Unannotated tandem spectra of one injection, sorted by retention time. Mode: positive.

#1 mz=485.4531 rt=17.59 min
[95.083, 11%] [119.083, 10%] [179.140, 21%] [197.155, 12%] [219.212, 22%] [225.149, 86%] [226.156, 15%] [337.277, 26%] [338.276, 10%] [409.381, 21%] [410.385, 11%] [427.389, 100%] [428.394, 26%] [467.406, 21%]

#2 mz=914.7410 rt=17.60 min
[261.222, 3%] [409.382, 3%] [716.653, 16%] [717.653, 8%] [734.663, 100%] [735.667, 47%] [736.671, 11%] [896.716, 14%] [897.720, 6%]

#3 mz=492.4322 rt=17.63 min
[107.049, 3%] [149.061, 6%] [167.071, 5%] [171.015, 3%] [223.117, 3%] [239.115, 2%] [419.349, 4%] [449.373, 3%] [457.388, 9%] [458.386, 3%] [467.384, 3%] [475.399, 100%] [476.401, 41%] [477.399, 14%]

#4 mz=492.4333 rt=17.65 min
[107.049, 10%] [149.059, 23%] [163.111, 3%] [167.070, 18%] [171.015, 4%] [205.122, 3%] [223.119, 3%] [239.115, 3%] [419.352, 15%] [420.354, 6%] [457.387, 9%] [475.400, 100%] [476.402, 40%] [477.397, 13%]

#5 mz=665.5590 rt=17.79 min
[88.075, 52%] [89.079, 6%] [121.066, 4%] [174.130, 3%] [177.127, 4%] [204.139, 19%] [276.125, 100%] [277.127, 15%] [294.134, 75%] [294.174, 3%] [295.137, 14%] [406.258, 17%] [407.260, 5%] [409.379, 4%]

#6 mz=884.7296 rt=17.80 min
[423.380, 25%] [424.387, 9%] [441.171, 5%] [608.563, 5%] [686.644, 6%] [687.647, 5%] [704.655, 67%] [705.653, 38%] [706.655, 6%] [722.665, 100%] [723.667, 48%] [724.667, 11%] [848.681, 5%] [866.705, 5%]

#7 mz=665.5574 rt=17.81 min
[88.076, 36%] [121.065, 3%] [174.129, 4%] [202.124, 3%] [204.139, 26%] [205.142, 4%] [276.124, 100%] [277.128, 17%] [294.135, 92%] [295.136, 14%] [406.260, 18%] [407.263, 4%] [518.384, 4%] [648.517, 3%]

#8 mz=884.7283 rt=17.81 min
[367.101, 4%] [423.383, 28%] [424.383, 9%] [437.404, 4%] [441.173, 10%] [686.636, 7%] [704.654, 60%] [705.659, 32%] [706.670, 7%] [722.663, 100%] [722.787, 4%] [723.669, 55%] [724.661, 10%] [884.718, 21%]

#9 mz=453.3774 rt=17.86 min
[119.085, 13%] [133.102, 4%] [145.101, 14%] [146.106, 3%] [159.117, 42%] [160.122, 4%] [161.133, 5%] [173.133, 7%] [175.148, 4%] [187.148, 22%] [189.165, 6%] [215.180, 4%] [285.258, 100%] [286.261, 21%]

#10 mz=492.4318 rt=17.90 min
[171.016, 2%] [223.119, 5%] [295.169, 2%] [457.387, 10%] [458.392, 5%] [474.410, 3%] [475.398, 100%] [476.403, 42%] [477.397, 12%] [478.401, 2%]

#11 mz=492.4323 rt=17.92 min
[171.012, 3%] [223.121, 3%] [295.169, 3%] [313.177, 3%] [457.389, 8%] [458.396, 2%] [474.413, 3%] [475.298, 4%] [475.399, 100%] [476.402, 36%] [476.457, 3%] [477.397, 14%]

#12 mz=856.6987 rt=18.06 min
[311.112, 2%] [676.623, 10%] [677.625, 4%] [694.634, 100%] [695.640, 50%] [696.638, 9%] [856.688, 6%]

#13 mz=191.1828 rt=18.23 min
[80.056, 2%] [82.875, 2%] [83.098, 3%] [83.972, 3%] [95.085, 9%] [97.102, 3%] [107.084, 2%] [108.096, 3%] [109.101, 23%] [110.106, 3%] [121.101, 17%] [135.116, 8%] [151.952, 3%] [191.180, 100%]

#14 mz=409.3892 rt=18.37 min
[95.085, 20%] [109.101, 32%] [121.101, 15%] [123.117, 21%] [135.117, 25%] [137.132, 11%] [149.133, 51%] [163.148, 28%] [191.180, 100%] [192.182, 17%] [203.179, 34%] [205.195, 59%] [217.195, 28%] [219.210, 24%]

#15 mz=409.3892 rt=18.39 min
[95.085, 23%] [109.101, 35%] [121.101, 16%] [123.117, 22%] [135.117, 23%] [137.132, 12%] [149.133, 52%] [163.148, 28%] [191.180, 100%] [192.183, 17%] [203.179, 34%] [205.195, 65%] [217.195, 30%] [219.211, 29%]

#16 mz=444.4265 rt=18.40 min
[95.085, 18%] [109.101, 22%] [123.117, 13%] [149.133, 17%] [163.148, 23%] [191.180, 100%] [192.183, 17%] [203.179, 14%] [205.195, 38%] [219.211, 70%] [220.214, 14%] [409.381, 45%] [410.383, 17%] [427.391, 36%]

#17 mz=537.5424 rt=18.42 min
[281.294, 62%] [282.280, 55%] [283.282, 8%] [299.305, 100%] [300.308, 17%] [301.312, 2%]

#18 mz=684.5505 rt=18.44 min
[149.059, 11%] [177.054, 9%] [221.044, 11%] [239.054, 100%] [240.058, 11%] [257.064, 56%] [295.116, 34%] [313.126, 84%] [314.130, 13%] [315.139, 9%] [369.188, 16%] [425.249, 31%] [481.310, 9%] [537.372, 11%]

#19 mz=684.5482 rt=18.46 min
[149.060, 9%] [221.045, 13%] [239.054, 100%] [240.057, 10%] [241.071, 12%] [257.065, 75%] [258.068, 8%] [295.116, 18%] [313.127, 49%] [314.131, 8%] [369.188, 24%] [425.252, 28%] [481.314, 11%] [537.373, 9%]

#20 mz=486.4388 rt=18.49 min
[109.101, 9%] [163.148, 30%] [177.163, 5%] [189.165, 6%] [191.180, 19%] [203.181, 31%] [217.196, 14%] [219.209, 10%] [247.241, 9%] [261.256, 6%] [409.383, 100%] [410.387, 38%] [411.393, 5%] [469.405, 10%]

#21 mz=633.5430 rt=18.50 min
[73.044, 8%] [149.135, 17%] [161.131, 7%] [189.183, 13%] [191.179, 41%] [205.200, 30%] [231.206, 25%] [409.383, 84%] [410.250, 9%] [410.373, 7%] [411.322, 7%] [522.370, 15%] [601.480, 100%] [615.555, 7%]

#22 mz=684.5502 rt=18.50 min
[169.049, 12%] [197.081, 10%] [221.045, 30%] [239.056, 82%] [241.071, 100%] [257.066, 28%] [295.120, 15%] [297.133, 61%] [313.129, 57%] [315.144, 58%] [425.252, 39%] [426.255, 12%] [427.267, 28%] [537.375, 15%]

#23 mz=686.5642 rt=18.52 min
[169.050, 12%] [195.066, 8%] [197.082, 9%] [221.045, 11%] [223.060, 10%] [239.056, 18%] [241.071, 100%] [242.075, 12%] [297.134, 47%] [313.129, 14%] [315.144, 53%] [316.147, 7%] [425.252, 9%] [427.268, 27%]

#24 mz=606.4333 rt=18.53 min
[147.076, 6%] [149.059, 12%] [163.113, 25%] [205.115, 7%] [219.174, 100%] [220.179, 22%] [261.181, 8%] [279.178, 7%] [293.158, 7%] [341.312, 8%] [415.183, 18%] [471.240, 7%] [563.221, 92%] [564.234, 26%]

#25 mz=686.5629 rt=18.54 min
[169.050, 11%] [197.082, 9%] [221.043, 7%] [239.056, 11%] [241.072, 100%] [242.075, 10%] [259.081, 14%] [297.132, 39%] [313.128, 11%] [315.144, 42%] [316.148, 7%] [371.209, 8%] [425.251, 7%] [427.266, 27%]

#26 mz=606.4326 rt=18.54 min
[71.064, 6%] [83.049, 11%] [115.090, 6%] [137.133, 8%] [149.061, 12%] [163.113, 12%] [205.124, 24%] [211.130, 5%] [219.175, 100%] [220.180, 18%] [268.132, 7%] [279.176, 21%] [563.228, 61%] [564.220, 14%]

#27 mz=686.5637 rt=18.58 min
[169.050, 11%] [221.045, 14%] [239.057, 13%] [241.072, 100%] [242.076, 13%] [259.082, 15%] [297.133, 33%] [313.128, 10%] [315.144, 39%] [371.207, 8%] [425.253, 11%] [427.269, 25%] [537.375, 10%] [539.393, 8%]

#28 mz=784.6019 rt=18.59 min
[279.086, 41%] [297.097, 89%] [298.101, 16%] [336.144, 39%] [337.146, 16%] [353.160, 100%] [354.162, 20%] [392.205, 13%] [393.209, 12%] [409.222, 21%] [410.220, 11%] [465.282, 10%] [595.418, 32%] [596.425, 11%]

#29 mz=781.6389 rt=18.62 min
[290.139, 13%] [297.097, 29%] [313.179, 18%] [336.145, 100%] [337.147, 17%] [353.160, 42%] [392.206, 45%] [393.210, 10%] [410.218, 39%] [522.340, 39%] [523.344, 11%] [578.402, 10%] [595.419, 17%] [634.464, 12%]

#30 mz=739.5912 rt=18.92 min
[135.115, 57%] [161.133, 51%] [163.150, 51%] [177.165, 49%] [187.154, 62%] [191.185, 54%] [231.208, 63%] [409.377, 60%] [409.385, 89%] [409.399, 48%] [410.388, 100%] [425.371, 47%] [703.545, 60%] [704.567, 55%]

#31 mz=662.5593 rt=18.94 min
[88.075, 100%] [89.080, 3%] [95.086, 3%] [163.150, 4%] [189.163, 4%] [191.181, 16%] [203.182, 5%] [217.196, 4%] [219.211, 3%] [391.307, 4%] [409.381, 13%] [643.584, 9%] [644.589, 6%] [645.584, 3%]

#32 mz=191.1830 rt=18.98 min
[93.069, 6%] [95.085, 3%] [97.098, 3%] [107.089, 4%] [109.101, 19%] [110.102, 4%] [115.975, 3%] [121.104, 12%] [122.110, 3%] [135.118, 32%] [149.132, 8%] [175.148, 3%] [180.118, 3%] [191.180, 100%]

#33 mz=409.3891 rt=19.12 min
[95.085, 19%] [109.101, 32%] [121.101, 15%] [123.117, 19%] [135.117, 22%] [137.133, 12%] [149.133, 54%] [163.148, 22%] [191.180, 100%] [192.183, 16%] [203.180, 37%] [205.196, 69%] [217.195, 32%] [219.211, 16%]

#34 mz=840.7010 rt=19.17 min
[660.627, 10%] [661.632, 4%] [678.638, 100%] [678.753, 3%] [679.641, 45%] [680.641, 10%]

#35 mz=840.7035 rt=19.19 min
[268.263, 2%] [660.627, 13%] [661.630, 6%] [678.638, 100%] [679.641, 44%] [680.643, 8%] [840.696, 5%]

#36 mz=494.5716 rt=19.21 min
[391.293, 5%] [457.390, 7%] [458.383, 8%] [475.398, 100%] [476.399, 54%] [477.399, 19%] [478.404, 9%]

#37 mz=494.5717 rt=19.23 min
[171.012, 1%] [452.474, 1%] [453.491, 1%] [457.390, 1%] [458.391, 1%] [475.399, 15%] [476.397, 9%] [477.401, 4%] [478.410, 1%] [494.564, 100%]

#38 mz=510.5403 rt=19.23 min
[123.127, 8%] [133.083, 9%] [169.154, 9%] [284.182, 8%] [435.417, 16%] [452.479, 12%] [475.376, 11%] [491.418, 100%] [491.532, 28%] [492.420, 24%] [492.567, 9%] [508.542, 86%] [508.582, 10%] [510.547, 15%]

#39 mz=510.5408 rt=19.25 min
[81.070, 9%] [123.008, 7%] [149.047, 7%] [272.273, 7%] [283.179, 12%] [284.293, 7%] [311.883, 7%] [383.348, 8%] [475.480, 11%] [491.414, 100%] [492.424, 16%] [492.547, 8%] [494.092, 10%] [508.541, 75%]

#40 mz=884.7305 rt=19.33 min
[280.264, 4%] [704.654, 11%] [705.659, 6%] [722.665, 100%] [723.669, 50%] [724.670, 11%]

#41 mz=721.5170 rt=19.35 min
[147.116, 1%] [279.235, 1%] [409.384, 2%] [663.453, 1%] [721.507, 100%]

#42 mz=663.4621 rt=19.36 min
[88.075, 26%] [439.200, 2%] [495.264, 15%] [496.269, 5%] [551.326, 41%] [552.332, 14%] [553.335, 3%] [607.389, 70%] [607.496, 3%] [608.391, 28%] [609.393, 6%] [643.587, 2%] [644.586, 5%] [663.452, 100%]

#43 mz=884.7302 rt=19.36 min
[262.255, 2%] [280.263, 4%] [704.655, 11%] [705.659, 5%] [722.664, 100%] [723.668, 51%] [724.673, 10%] [884.718, 7%]

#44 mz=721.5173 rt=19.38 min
[81.070, 22%] [177.165, 23%] [191.181, 34%] [203.181, 22%] [259.245, 28%] [277.215, 31%] [279.234, 26%] [297.239, 21%] [409.382, 100%] [410.382, 30%] [607.387, 23%] [663.441, 56%]

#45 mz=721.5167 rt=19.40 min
[88.075, 22%] [95.085, 28%] [121.101, 31%] [123.116, 24%] [135.116, 31%] [177.165, 47%] [203.182, 31%] [217.203, 22%] [259.242, 22%] [277.219, 41%] [278.221, 23%] [285.256, 74%] [295.225, 30%] [409.381, 100%]

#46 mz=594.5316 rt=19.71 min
[81.070, 4%] [95.085, 6%] [109.101, 7%] [123.117, 8%] [137.133, 5%] [177.165, 7%] [179.180, 6%] [191.180, 5%] [205.196, 5%] [229.196, 12%] [231.212, 21%] [409.384, 100%] [410.386, 33%] [411.388, 5%]

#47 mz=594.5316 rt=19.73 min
[95.085, 6%] [109.101, 8%] [123.117, 8%] [137.133, 5%] [149.133, 4%] [177.165, 8%] [179.180, 7%] [191.180, 5%] [205.196, 5%] [229.196, 13%] [231.212, 23%] [409.384, 100%] [410.386, 32%] [411.390, 5%]

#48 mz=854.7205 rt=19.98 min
[674.643, 9%] [675.648, 4%] [692.655, 100%] [692.751, 2%] [693.657, 48%] [694.657, 10%]

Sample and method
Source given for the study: eudicotyledons
Mass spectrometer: Maxis II q-TOF
Preparation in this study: Plant extracts analysed on a Maxis II q-TOF with MS2 acquisition; solvent blanks and pooled QC injections interspersed.
Run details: material: stem
Title: Various plant parts
Tags: Euphorbia, LC-MS
Repository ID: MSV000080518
